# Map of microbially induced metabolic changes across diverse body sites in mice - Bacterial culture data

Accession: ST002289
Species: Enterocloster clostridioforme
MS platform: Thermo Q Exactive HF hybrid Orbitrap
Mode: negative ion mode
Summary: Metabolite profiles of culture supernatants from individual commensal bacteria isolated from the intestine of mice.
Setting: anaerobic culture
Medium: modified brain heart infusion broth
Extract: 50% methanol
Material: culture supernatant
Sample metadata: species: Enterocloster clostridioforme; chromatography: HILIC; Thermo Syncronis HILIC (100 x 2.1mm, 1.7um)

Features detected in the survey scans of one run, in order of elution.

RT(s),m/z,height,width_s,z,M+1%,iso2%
236,202.898,1.0e4,5,-,-,-
236,159.915,9.8e3,6,-,-,-
237,276.053,4.1e4,6,-,-,-
237,182.873,3.7e4,12,-,-,-
237,251.851,2.4e4,7,-,-,-
237,91.028,1.9e4,60,-,-,-
237,214.934,1.9e4,12,-,-,-
237,301.833,1.5e4,6,-,-,-
237,179.879,1.5e4,12,-,-,-
237,258.923,1.3e4,6,-,-,-
237,92.928,1.2e4,50,-,-,-
238,236.894,1.8e4,11,-,-,-
238,114.055,1.2e4,8,-,-,-
238,113.035,7.5e4,9,-,-,-
238,184.072,7.2e4,7,-,-,-
238,216.087,4.3e4,6,-,-,-
238,201.087,2.4e4,14,-,-,-
238,264.086,1.6e4,5,-,-,-
238,157.930,1.4e4,38,-,-,-
238,453.270,1.3e4,9,-,-,-
238,93.009,1.3e4,15,-,-,-
239,187.071,9.3e4,8,-,-,-
239,157.871,4.7e4,12,-,-,-
239,143.045,3.8e4,8,-,-,-
239,157.871,3.4e4,23,-,-,-
239,201.037,3.3e4,42,-,-,-
239,144.959,1.8e4,50,-,-,-
239,136.862,1.6e4,4,-,-,-
239,159.869,1.5e4,22,-,-,-
239,128.071,1.2e4,6,-,-,-
239,256.936,1.0e4,65,-,-,-
239,172.985,1.0e4,52,-,-,-
239,221.902,1.0e4,71,-,-,-
240,238.032,2.8e4,6,-,-,-
240,184.061,2.7e4,8,-,-,-
240,247.107,2.2e4,7,-,-,-
240,352.150,1.7e4,12,-,-,-
240,285.063,1.4e4,9,-,-,-
241,292.081,3.4e4,5,-,-,-
241,213.888,1.6e4,8,-,-,-
241,339.118,1.4e4,8,-,-,-
241,334.103,1.3e4,8,-,-,-
241,110.933,1.1e4,102,-,-,-
241,101.024,9.3e4,36,-,-,-
241,244.967,3.8e4,11,1,13,-
241,244.849,2.5e4,6,-,-,-
241,146.982,2.5e4,50,-,-,-
241,145.931,2.3e4,8,-,-,-
241,244.970,2.3e4,10,1,23,-
241,226.801,2.0e4,8,-,-,-
241,310.095,2.0e4,8,-,-,-
241,255.821,2.0e4,9,-,-,-
241,241.972,1.9e4,8,-,-,-
241,145.061,1.6e4,6,-,-,-
241,169.833,1.3e4,7,-,-,-
241,167.836,1.3e4,6,-,-,-
241,102.056,1.2e4,7,-,-,-
241,142.995,1.1e4,32,-,-,-
242,132.867,7.0e4,8,-,-,-
242,224.802,6.6e4,7,-,-,-
242,229.951,6.3e4,14,-,-,-
242,134.864,4.4e4,7,-,-,-
242,318.736,4.2e4,15,-,-,-
242,134.865,3.1e4,7,-,-,-
242,246.846,2.9e4,5,-,-,-
242,131.034,2.1e4,45,-,-,-
242,136.862,1.9e4,4,-,-,-
242,248.058,1.8e4,5,-,-,-
242,257.818,1.7e4,10,-,-,-
242,155.951,1.7e4,11,-,-,-
242,173.962,1.4e4,11,-,-,-
242,101.924,1.1e4,9,-,-,-
242,283.092,9.9e3,10,-,-,-
243,157.871,4.3e4,7,-,-,-
243,118.924,4.2e4,49,-,-,-
243,257.113,3.5e4,7,1,11,-
243,89.008,2.5e4,12,-,-,-
244,183.040,3.3e4,7,-,-,-
244,219.076,3.2e4,7,-,-,-
244,320.123,1.6e4,9,-,-,-
244,250.090,1.5e4,8,-,-,-
244,292.092,1.5e4,6,-,-,-
244,314.171,1.1e4,7,-,-,-
244,249.807,5.7e4,17,-,-,-
244,157.871,4.7e4,8,-,-,-
244,107.025,3.1e4,10,-,-,-
244,244.081,2.6e4,7,-,-,-
244,229.118,2.0e4,10,-,-,-
244,314.134,1.5e4,9,-,-,-
244,178.919,1.4e4,46,-,-,-
244,275.064,1.4e4,6,-,-,-
244,139.051,1.2e4,5,-,-,-
245,218.817,1.3e4,5,-,-,-
246,121.051,1.9e4,4,-,-,-
247,98.939,6.5e4,34,-,-,-
247,212.038,9.1e4,4,1,7,-
247,222.810,7.8e4,4,-,-,-
247,212.055,1.8e4,7,-,-,-
247,216.821,1.6e4,22,-,-,-
247,215.066,1.4e4,9,-,-,-
247,289.742,1.2e4,15,-,-,-
247,208.850,1.1e4,3,-,-,-
248,71.014,6.6e4,14,-,-,-
248,198.022,3.4e4,5,-,-,-
248,168.066,2.6e4,8,-,-,-
248,188.055,1.4e4,11,-,-,-
248,287.745,1.4e4,15,-,-,-
248,380.712,1.4e4,12,-,-,-
248,309.173,1.2e4,9,-,-,-
248,311.783,1.1e4,7,-,-,-
249,222.076,8.1e4,5,1,9,-
249,182.990,2.5e4,4,-,-,-
249,439.218,1.6e4,11,-,-,-
249,309.069,1.5e4,7,-,-,-
249,390.178,1.5e4,12,-,-,-
249,265.830,1.2e4,4,-,-,-
250,269.086,6.6e4,28,1,10,-
250,113.024,3.6e4,26,-,-,-
250,293.178,2.8e4,8,1,20,-
250,242.854,2.6e4,16,-,-,-
250,180.059,1.8e4,22,-,-,-
250,293.047,1.6e4,9,-,-,-
250,208.850,1.5e4,3,-,-,-
250,127.003,1.1e4,9,-,-,-
250,82.954,1.0e4,14,-,-,-
250,158.900,7.1e4,8,-,-,-
250,299.113,4.2e4,6,-,-,-
250,197.092,4.1e4,6,-,-,-
250,215.103,1.5e4,12,-,-,-
250,273.108,1.3e4,15,-,-,-
251,215.032,8.3e4,29,1,7,30
251,213.087,3.8e4,6,-,-,-
251,345.119,1.3e4,6,-,-,-
251,179.879,1.2e4,14,-,-,-
251,413.184,1.1e4,9,-,-,-
252,253.043,5.9e4,7,-,-,-
252,265.146,5.2e4,10,1,13,-
252,314.113,4.8e4,6,-,-,-
252,412.171,3.5e4,7,1,25,-
252,89.008,2.2e4,9,-,-,-
252,284.980,1.6e4,8,-,-,-
252,207.038,1.5e4,7,-,-,-
252,198.076,1.3e4,8,-,-,-
252,191.049,9.2e4,5,1,6,-
252,148.043,9.1e4,5,-,-,-
252,328.186,4.5e4,7,1,18,-
252,203.905,3.7e4,11,-,-,-
252,365.118,1.8e4,8,-,-,-
252,138.055,1.4e4,8,-,-,-
252,270.072,1.2e4,7,-,-,-
252,296.087,1.0e4,7,-,-,-
253,141.066,4.4e4,6,-,-,-
253,155.906,3.3e4,14,-,-,-
253,214.934,2.3e4,17,-,-,-
253,97.968,1.7e4,9,-,-,-
253,279.058,1.6e4,8,-,-,-
253,159.915,1.5e4,9,-,-,-
253,243.014,1.1e4,7,-,-,-
254,225.060,6.9e4,22,-,-,-
254,186.903,3.0e4,12,-,-,-
254,200.880,2.8e4,9,-,-,-
254,208.851,2.5e4,6,-,-,-
254,121.913,1.9e4,16,-,-,-
254,292.054,1.4e4,6,-,-,-
254,245.815,1.4e4,12,-,-,-
254,411.223,1.3e4,8,-,-,-
254,169.988,1.0e4,11,-,-,-
254,151.060,9.4e4,11,-,-,-
254,206.854,8.8e4,9,-,-,-
254,229.860,7.6e4,5,-,-,-
254,158.900,7.1e4,6,-,-,-
254,388.186,6.3e4,7,1,21,-
254,197.066,5.9e4,11,-,-,-
254,183.847,5.2e4,13,-,-,-
254,262.833,4.9e4,8,-,-,-
254,208.060,4.9e4,6,-,-,-
254,285.839,4.1e4,6,-,-,-
254,313.868,3.7e4,6,-,-,-
254,268.821,3.5e4,7,-,-,-
254,343.081,2.5e4,10,-,-,-
254,274.857,2.5e4,8,-,-,-
254,183.885,2.4e4,9,-,-,-
254,291.097,2.1e4,6,-,-,-
254,287.087,2.0e4,10,-,-,-
254,399.169,2.0e4,6,-,-,-
254,142.913,1.8e4,10,-,-,-
254,271.901,1.7e4,10,-,-,-
254,288.834,1.7e4,5,-,-,-
254,258.923,1.6e4,14,-,-,-
254,259.900,1.5e4,9,-,-,-
254,315.118,1.5e4,14,-,-,-
254,197.886,1.4e4,9,-,-,-
254,58.979,1.4e4,9,-,-,-
254,265.828,1.4e4,8,-,-,-
254,201.051,1.3e4,8,-,-,-
254,202.898,1.3e4,11,-,-,-
254,201.926,1.2e4,12,-,-,-
254,351.092,9.9e3,11,-,-,-
255,213.123,3.9e4,9,-,-,-
255,245.816,3.8e4,12,-,-,-
255,301.103,3.0e4,6,-,-,-
255,239.827,2.9e4,12,-,-,-
255,425.202,2.6e4,10,1,19,-
255,251.851,1.9e4,12,-,-,-
256,88.040,8.6e4,6,-,-,-
256,264.071,5.4e4,26,1,10,-
256,290.862,4.1e4,14,-,-,-
256,185.844,3.6e4,13,-,-,-
256,376.163,2.5e4,10,-,-,-
256,297.934,1.5e4,23,-,-,-
256,301.833,1.4e4,14,-,-,-
256,292.859,1.4e4,9,-,-,-
256,211.081,1.4e4,10,-,-,-
256,236.894,1.3e4,20,-,-,-
256,260.113,1.3e4,7,-,-,-
256,299.918,1.3e4,83,-,-,-
257,131.046,3.9e4,6,-,-,-
257,165.076,2.6e4,10,-,-,-
257,225.913,1.9e4,32,-,-,-
257,139.039,2.0e4,5,-,-,-
257,183.029,1.5e4,5,-,-,-
257,95.050,1.4e4,5,-,-,-
258,249.807,3.8e4,3,-,-,-
258,168.989,3.4e4,4,-,-,-
258,212.978,2.3e4,4,-,-,-
258,89.009,2.2e4,18,-,-,-
258,89.040,2.0e4,10,-,-,-
259,129.055,4.4e4,11,-,-,-
259,160.841,4.0e4,58,-,-,-
259,283.128,1.9e4,5,-,-,-
259,164.835,1.1e4,44,-,-,-
260,198.087,7.2e4,8,1,8,-
260,214.071,4.8e4,6,-,-,-
260,267.855,4.3e4,13,-,-,-
260,269.853,2.7e4,13,-,-,-
260,202.071,2.1e4,8,-,-,-
260,245.077,1.8e4,7,-,-,-
261,280.824,1.4e4,11,-,-,-
261,284.112,1.1e4,5,-,-,-
262,259.129,2.9e4,7,-,-,-
262,237.039,1.7e4,4,-,-,-
263,300.097,8.0e4,6,-,-,-
263,314.098,7.7e4,7,1,12,-
263,297.069,7.6e4,7,1,11,-
263,117.928,7.1e4,69,1,6,-
263,425.239,6.8e4,7,1,20,-
263,160.061,4.5e4,8,-,-,-
263,459.171,4.1e4,5,1,21,-
263,139.003,3.6e4,5,-,-,-
263,336.080,3.3e4,7,-,-,-
263,287.040,1.6e4,6,-,-,-
263,341.095,1.6e4,6,-,-,-
263,278.827,1.6e4,33,-,-,-
263,200.055,1.4e4,5,-,-,-
263,409.144,1.2e4,7,-,-,-
263,191.928,1.0e4,26,-,-,-
263,146.045,5.8e4,10,-,-,-
263,372.158,3.6e4,5,1,18,-
263,329.006,3.1e4,7,-,-,-
263,514.187,1.3e4,6,-,-,-
263,230.079,1.2e4,6,-,-,-
263,141.959,1.1e4,29,-,-,-
264,298.128,5.7e4,5,1,14,-
264,249.807,3.8e4,4,-,-,-
264,114.934,3.4e4,117,-,-,-
264,170.045,3.0e4,29,-,-,-
264,265.058,2.2e4,7,-,-,-
264,283.067,1.8e4,7,-,-,-
264,251.064,1.2e4,7,-,-,-
264,229.938,1.2e4,37,-,-,-
264,313.043,1.1e4,7,-,-,-
265,374.170,2.3e4,5,-,-,-
266,157.871,6.9e4,21,-,-,-
266,226.082,2.8e4,7,-,-,-
266,162.982,2.3e4,10,-,-,-
266,158.045,2.2e4,7,-,-,-
266,159.869,1.8e4,14,-,-,-
266,114.055,1.7e4,7,-,-,-
266,240.967,1.1e4,30,-,-,-
266,359.144,1.0e4,6,-,-,-
267,104.953,1.0e4,45,-,-,-
268,362.147,5.8e4,5,1,15,28
268,411.187,5.6e4,5,1,17,-
268,100.926,5.1e4,23,-,-,-
268,389.166,2.3e4,5,-,-,-
268,426.095,1.8e4,5,-,-,-
268,394.158,1.5e4,6,-,-,-
268,157.967,1.4e4,28,-,-,-
268,433.168,1.2e4,4,-,-,-
268,348.152,1.2e4,4,-,-,-
268,227.139,1.1e4,9,-,-,-
269,568.296,1.8e4,3,-,-,-
269,401.959,2.2e4,4,-,-,-
269,403.956,2.0e4,4,-,-,-
269,366.129,1.0e4,6,-,-,-
270,201.956,9.1e4,22,-,-,-
270,144.030,7.9e4,6,-,-,-
270,159.029,6.2e4,5,-,-,-
270,100.004,1.1e4,4,-,-,-
271,199.108,3.9e4,8,-,-,-
271,322.103,3.7e4,6,1,19,-
271,115.020,2.6e4,19,-,-,-
271,97.931,2.0e4,23,-,-,-
271,361.114,1.7e4,6,-,-,-
271,331.103,1.7e4,29,1,21,-
271,284.957,1.5e4,20,-,-,-
271,172.946,1.5e4,52,-,-,-
271,144.943,1.5e4,42,-,-,-
271,312.074,1.3e4,6,-,-,-
271,331.092,1.2e4,4,-,-,-
271,196.978,1.2e4,21,-,-,-
271,230.081,1.1e4,6,-,-,-
271,215.885,1.1e4,21,-,-,-
272,128.959,6.6e4,81,-,-,-
272,185.949,6.0e4,39,-,-,-
272,102.948,5.5e4,43,-,-,-
272,244.849,4.4e4,22,-,-,-
272,257.818,4.0e4,20,-,-,-
272,339.198,3.9e4,13,1,23,-
272,246.846,3.8e4,22,-,-,-
272,102.956,3.8e4,44,-,-,-
272,369.114,3.6e4,34,-,-,-
272,331.107,2.9e4,34,1,12,-
272,180.899,1.9e4,28,-,-,-
272,246.097,1.9e4,5,-,-,-
272,159.869,1.6e4,9,-,-,-
272,374.129,1.6e4,46,-,-,-
272,398.090,1.4e4,25,-,-,-
272,250.071,1.4e4,5,-,-,-
272,258.914,1.3e4,36,-,-,-
272,298.139,1.3e4,12,-,-,-
272,248.843,1.3e4,20,-,-,-
272,430.028,1.1e4,52,-,-,-
272,271.129,1.0e4,10,-,-,-
272,202.957,1.0e4,24,-,-,-
272,169.833,1.5e4,23,-,-,-
272,443.190,1.2e4,9,-,-,-
272,238.952,1.2e4,24,-,-,-
272,323.967,1.1e4,21,-,-,-
272,299.098,1.0e4,7,-,-,-
272,250.059,1.0e4,7,-,-,-
273,167.836,1.7e4,21,-,-,-
273,113.988,1.3e4,53,-,-,-
273,259.815,1.3e4,18,-,-,-
274,157.036,4.6e4,4,-,-,-
274,255.821,4.2e4,20,-,-,-
274,136.862,2.2e4,23,-,-,-
274,416.165,1.1e4,7,-,-,-
275,188.932,1.9e4,44,-,-,-
275,245.113,1.2e4,12,-,-,-
275,376.113,1.1e4,5,-,-,-
275,298.176,1.1e4,5,-,-,-
275,140.985,1.1e4,27,-,-,-
275,189.931,1.0e4,35,-,-,-
275,113.035,6.7e4,7,-,-,-
275,143.045,2.8e4,6,-,-,-
275,533.223,1.3e4,4,-,-,-
275,421.181,1.3e4,4,-,-,-
275,426.059,1.2e4,4,-,-,-
276,325.183,8.9e4,12,1,21,-
276,348.116,7.4e4,4,1,16,-
276,326.095,7.0e4,5,-,-,-
276,401.959,6.8e4,4,1,11,82
276,242.115,5.3e4,4,1,10,-
276,387.048,4.4e4,4,1,14,-
276,197.129,4.3e4,4,-,-,-
276,505.226,3.6e4,3,1,25,-
276,299.076,3.3e4,4,-,-,-
276,396.061,3.0e4,6,-,-,-
276,202.035,3.0e4,11,-,-,-
276,331.149,3.0e4,4,-,-,-
276,325.079,2.8e4,4,-,-,-
276,261.087,2.8e4,5,-,-,-
276,369.030,2.6e4,6,-,-,-
276,145.931,2.6e4,20,-,-,-
276,526.223,2.5e4,5,-,-,-
276,263.100,2.4e4,4,-,-,-
276,353.131,2.3e4,4,-,-,-
276,300.101,2.1e4,4,-,-,-
276,405.953,1.9e4,4,-,-,-
276,213.888,1.7e4,21,-,-,-
276,89.040,1.7e4,4,-,-,-
276,336.040,1.4e4,4,-,-,-
276,173.962,1.4e4,26,-,-,-
276,136.909,1.3e4,31,-,-,-
276,101.941,1.3e4,21,-,-,-
276,245.946,1.3e4,23,-,-,-
276,342.069,1.1e4,3,-,-,-
276,301.073,1.1e4,4,-,-,-
277,311.167,5.9e4,12,1,20,-
277,146.923,2.9e4,17,-,-,-
277,207.918,2.5e4,6,-,-,-
277,273.108,1.3e4,10,-,-,-
277,377.092,1.2e4,4,-,-,-
277,117.928,7.5e4,45,1,7,-
277,151.060,5.7e4,10,-,-,-
277,174.001,1.6e4,6,-,-,-
277,148.918,1.0e4,11,-,-,-
278,129.975,2.6e4,7,-,-,-
278,208.855,1.3e4,5,-,-,-
